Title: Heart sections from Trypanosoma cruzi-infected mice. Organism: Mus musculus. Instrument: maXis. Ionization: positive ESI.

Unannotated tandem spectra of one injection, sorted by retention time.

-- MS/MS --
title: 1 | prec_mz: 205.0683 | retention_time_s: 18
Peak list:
mz=80.946 int=4873, mz=85.028 int=2563, mz=90.977 int=504, mz=171.155 int=1681, mz=205.071 int=9999

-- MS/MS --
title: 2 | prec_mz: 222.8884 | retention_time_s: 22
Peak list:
mz=84.083 int=693, mz=96.916 int=541, mz=120.000 int=1190, mz=164.034 int=1428, mz=164.930 int=9999, mz=166.086 int=714

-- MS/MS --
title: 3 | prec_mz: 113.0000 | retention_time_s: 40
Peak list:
mz=86.096 int=1024, mz=94.990 int=1597, mz=98.985 int=843, mz=112.998 int=9999

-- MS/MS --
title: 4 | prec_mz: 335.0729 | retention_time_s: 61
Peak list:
mz=81.035 int=819, mz=97.022 int=905, mz=98.985 int=9999, mz=110.073 int=1164, mz=120.079 int=2435, mz=123.060 int=1229, mz=190.963 int=1401, mz=203.914 int=1293,
mz=254.951 int=1120, mz=335.070 int=2026

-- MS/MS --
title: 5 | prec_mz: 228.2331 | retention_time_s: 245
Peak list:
mz=81.068 int=1150, mz=83.085 int=1350, mz=84.083 int=1100, mz=107.057 int=666, mz=116.061 int=533, mz=130.965 int=400, mz=184.206 int=567, mz=210.228 int=400,
mz=211.232 int=550, mz=228.236 int=9999

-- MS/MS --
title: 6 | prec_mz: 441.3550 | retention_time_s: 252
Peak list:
mz=95.087 int=74, mz=112.998 int=124, mz=129.073 int=76, mz=145.111 int=90, mz=159.119 int=80, mz=181.050 int=82, mz=313.196 int=74, mz=439.254 int=69,
mz=439.338 int=3020, mz=441.355 int=9999

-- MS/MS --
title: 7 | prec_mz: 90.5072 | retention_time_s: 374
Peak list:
mz=75.945 int=4365, mz=76.498 int=9999, mz=85.836 int=2534

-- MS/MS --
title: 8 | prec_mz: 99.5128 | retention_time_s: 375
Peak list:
mz=88.004 int=6249, mz=92.949 int=3125, mz=93.944 int=1750, mz=97.011 int=9999, mz=98.009 int=3415

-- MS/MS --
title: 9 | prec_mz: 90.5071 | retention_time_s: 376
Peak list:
mz=75.947 int=4165, mz=79.501 int=9999

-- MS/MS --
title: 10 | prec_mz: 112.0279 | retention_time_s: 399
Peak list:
mz=84.018 int=1839, mz=88.951 int=1011, mz=89.002 int=1609, mz=89.951 int=897, mz=90.947 int=8642, mz=93.021 int=2529, mz=97.010 int=9999, mz=106.014 int=2322,
mz=107.012 int=1265, mz=108.957 int=1241

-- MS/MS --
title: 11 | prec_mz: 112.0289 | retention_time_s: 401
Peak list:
mz=84.016 int=2937, mz=88.004 int=1495, mz=89.004 int=4741, mz=90.948 int=9999, mz=93.020 int=3222, mz=97.010 int=6518, mz=98.010 int=2680, mz=98.948 int=1417,
mz=106.014 int=1753, mz=107.017 int=1211

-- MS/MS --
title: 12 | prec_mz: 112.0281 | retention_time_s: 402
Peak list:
mz=80.013 int=2641, mz=88.006 int=2673, mz=89.003 int=2861, mz=90.946 int=6479, mz=93.020 int=2737, mz=97.010 int=9999, mz=98.949 int=2705, mz=100.944 int=5092,
mz=107.014 int=2641, mz=108.958 int=2107

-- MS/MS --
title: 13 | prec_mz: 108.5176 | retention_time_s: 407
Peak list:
mz=85.008 int=2324, mz=87.005 int=9999, mz=87.106 int=622, mz=89.010 int=1701, mz=90.949 int=2199, mz=95.009 int=1120, mz=96.010 int=7260, mz=102.849 int=747

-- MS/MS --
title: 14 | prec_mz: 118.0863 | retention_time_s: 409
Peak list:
mz=87.515 int=1999, mz=101.117 int=1125, mz=112.953 int=500, mz=118.085 int=9999
